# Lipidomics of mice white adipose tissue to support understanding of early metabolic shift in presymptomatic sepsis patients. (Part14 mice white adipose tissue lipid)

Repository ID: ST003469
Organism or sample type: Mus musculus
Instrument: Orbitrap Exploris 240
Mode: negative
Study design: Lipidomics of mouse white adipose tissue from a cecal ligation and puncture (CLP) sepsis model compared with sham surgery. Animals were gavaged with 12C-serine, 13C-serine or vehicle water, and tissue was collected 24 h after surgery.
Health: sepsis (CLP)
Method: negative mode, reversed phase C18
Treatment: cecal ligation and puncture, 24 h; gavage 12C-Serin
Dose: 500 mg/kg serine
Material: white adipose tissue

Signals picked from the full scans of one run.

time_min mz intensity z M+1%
14.08 439.888 1.4e5 - -
14.09 221.025 1.8e5 - -
14.09 221.842 1.6e5 - -
14.10 1413.157 1.9e5 1 96
14.11 1268.072 2.9e5 1 99
14.12 1279.296 1.8e5 1 54
14.13 1206.099 7.1e5 1 85
14.13 1204.101 5.0e5 1 106
14.13 1180.203 4.4e5 1 66
14.13 225.897 1.7e5 - -
14.13 1400.231 1.5e5 - -
14.14 1153.192 1.2e6 1 77
14.14 1150.137 1.0e6 1 43
14.14 1229.204 1.0e6 1 96
14.14 1152.194 8.5e5 - -
14.14 1151.198 6.8e5 - -
14.14 1214.128 5.4e5 1 112
14.14 1139.241 3.6e5 - -
14.14 1140.109 3.6e5 1 94
14.14 1185.179 2.6e5 1 91
14.14 935.111 2.2e5 1 90
14.14 1138.108 2.0e5 1 101
14.14 1225.224 1.7e5 1 80
14.14 708.614 1.4e5 - -
14.15 1148.144 6.9e5 1 108
14.15 1140.241 4.1e5 1 77
14.15 1373.173 2.4e5 - -
14.15 389.077 2.1e5 - -
14.15 1174.207 1.6e5 - -
14.16 207.837 2.4e5 - -
14.16 1422.177 2.3e5 1 119
14.16 219.845 2.2e5 - -
14.16 205.840 2.1e5 - -
14.16 261.892 1.7e5 - -
14.16 1259.173 1.7e5 1 108
14.16 652.588 1.6e5 - -
14.16 215.868 1.5e5 - -
14.17 1243.238 6.1e5 1 85
14.17 1319.257 4.4e5 1 108
14.17 1241.237 4.2e5 1 113
14.17 842.672 2.7e5 1 53
14.17 995.077 2.7e5 1 92
14.17 1285.195 2.4e5 1 71
14.17 1364.210 2.0e5 - -
14.17 847.690 1.4e5 - -
14.17 1283.196 1.4e5 1 103
14.18 521.083 6.0e5 1 47
14.18 1143.206 2.7e5 1 105
14.18 1362.213 2.5e5 - -
14.18 611.132 1.8e5 - -
14.20 1146.096 4.9e5 1 93
14.20 1145.096 4.1e5 - -
14.20 1180.175 2.7e5 - -
14.20 1191.099 2.1e5 1 98
14.21 1400.183 1.2e6 1 123
14.21 1190.235 9.9e5 1 104
14.21 1265.229 9.2e5 1 102
14.21 1099.198 8.4e5 - -
14.21 1101.190 5.3e5 1 55
14.21 1324.113 4.3e5 - -
14.21 1358.188 3.9e5 1 52
14.21 1438.164 3.0e5 1 114
14.21 1353.303 2.6e5 - -
14.21 1071.168 2.1e5 - -
14.21 1073.167 1.9e5 - -
14.21 818.158 1.8e5 - -
14.21 576.863 1.6e5 - -
14.21 1329.207 1.6e5 - -
14.21 372.901 1.6e5 - -
14.21 1472.232 1.5e5 - -
14.21 817.158 1.4e5 - -
14.21 248.900 1.4e5 - -
14.22 1026.252 1.3e6 1 89
14.22 203.087 1.2e6 - -
14.22 1354.193 1.1e6 1 103
14.22 1025.252 1.0e6 - -
14.22 1099.272 6.8e5 1 99
14.22 298.047 6.5e5 - -
14.22 789.144 6.5e5 1 80
14.22 1321.535 5.6e5 1 117
14.22 1415.148 3.9e5 1 119
14.22 203.074 3.4e5 - -
14.22 877.142 3.0e5 - -
14.22 1430.117 2.9e5 - -
14.22 1437.309 2.5e5 - -
14.22 1334.304 2.4e5 1 109
14.22 877.214 2.4e5 - -
14.22 330.838 2.3e5 - -
14.22 201.071 2.3e5 - -
14.22 804.196 2.1e5 1 53
14.22 595.100 2.0e5 - -
14.22 671.099 2.0e5 - -
14.22 330.588 2.0e5 - -
14.22 1355.297 1.8e5 1 95
14.22 227.494 1.8e5 - -
14.22 879.214 1.7e5 - -
14.22 331.087 1.7e5 - -
14.22 950.164 1.4e5 1 92
14.23 1347.323 1.1e6 1 105
14.23 299.044 5.6e5 - -
14.23 445.084 4.3e5 - -
14.23 951.234 3.9e5 1 75
14.23 1366.212 3.4e5 - -
14.23 1428.113 2.7e5 - -
14.23 668.576 2.6e5 - -
14.23 1449.210 2.5e5 1 71
14.23 1175.288 2.2e5 - -
14.23 1474.123 2.2e5 1 123
14.23 1434.317 2.1e5 1 93
14.24 678.604 1.1e6 1 43
14.24 461.116 4.8e5 1 48
14.24 1131.263 4.6e5 1 75
14.24 1130.263 3.8e5 - -
14.24 1337.270 3.3e5 - -
14.24 1270.227 2.9e5 - -
14.24 944.666 1.8e5 - -
14.24 1419.234 1.8e5 - -
14.25 927.678 1.2e6 1 53
14.25 1420.247 9.3e5 1 101
14.25 995.665 4.7e5 1 56
14.25 849.661 4.1e5 - -
14.25 1462.200 3.8e5 1 63
14.25 1129.263 3.3e5 - -
14.25 1063.653 2.3e5 - -
14.25 1417.221 2.2e5 - -
14.25 917.650 2.2e5 - -
14.26 1245.243 2.0e5 1 47
14.26 1212.257 1.7e5 - -
14.26 989.647 1.6e5 - -
14.26 231.932 1.4e5 - -
14.27 1243.243 2.2e5 - -
14.27 221.025 2.0e5 - -
14.27 1173.290 2.0e5 - -
14.27 1320.259 1.4e5 - -
14.28 893.155 6.7e5 1 74
14.28 1364.210 5.8e5 1 59
14.28 685.543 3.3e5 - -
14.28 766.401 3.0e5 - -
14.28 1444.250 2.9e5 1 108
14.28 1313.197 2.8e5 - -
14.28 1286.192 2.5e5 - -
14.28 756.372 2.4e5 - -
14.28 1431.119 2.3e5 1 70
14.28 1325.205 1.7e5 - -
14.28 757.505 1.5e5 - -
14.28 1381.220 1.5e5 - -
14.29 1161.165 8.1e5 - -
14.29 872.683 4.3e5 1 58
14.29 805.105 1.7e5 1 48
14.29 439.888 1.7e5 - -
14.29 1443.242 1.7e5 - -
14.29 1418.149 1.4e5 1 56
14.30 1415.145 3.5e5 1 72
14.30 1145.205 2.6e5 1 78
14.30 1326.196 2.5e5 1 122
14.30 803.105 2.4e5 - -
14.30 1340.251 2.3e5 - -
14.30 371.901 1.7e5 - -
14.32 1276.212 9.7e5 1 99
14.32 1287.243 3.5e5 1 105
14.32 1414.159 3.0e5 - -
14.32 1185.327 2.0e5 1 96
14.32 1244.244 2.0e5 - -
14.32 1413.151 1.7e5 - -
14.32 1481.143 1.4e5 1 124
14.33 1266.181 8.6e5 - -
14.33 1257.287 8.5e5 1 114
14.33 1258.152 4.9e5 1 106
14.33 1256.151 2.6e5 1 100
14.33 711.559 1.5e5 - -
14.35 1307.275 3.3e5 1 117
14.35 1377.251 1.7e5 1 75
14.35 1284.111 1.5e5 - -
14.35 1292.157 1.4e5 - -
14.37 1344.162 2.7e5 - -
14.37 502.138 1.4e5 - -
14.38 1248.308 4.1e5 1 101
14.38 1345.160 3.7e5 1 89
14.38 1173.291 3.1e5 1 101
14.38 221.842 1.5e5 - -
14.38 229.921 1.5e5 - -
14.39 219.845 2.3e5 - -
14.39 791.536 2.2e5 1 46
14.39 261.892 1.9e5 - -
14.39 215.868 1.7e5 - -
14.40 709.610 1.1e6 1 48
14.40 760.607 5.0e5 1 54
14.40 771.479 3.7e5 1 39
14.40 781.507 3.0e5 1 64
14.40 207.837 2.1e5 - -
14.40 205.840 2.1e5 - -
14.40 1373.168 2.0e5 1 67
14.40 705.598 1.7e5 1 52
14.41 225.897 1.6e5 - -
14.41 1442.079 1.5e5 1 121
14.42 656.575 4.7e5 1 40
14.42 1421.174 4.0e5 1 118
14.42 1347.158 2.5e5 1 64
14.42 1306.221 1.5e5 - -
14.42 734.591 1.4e5 - -
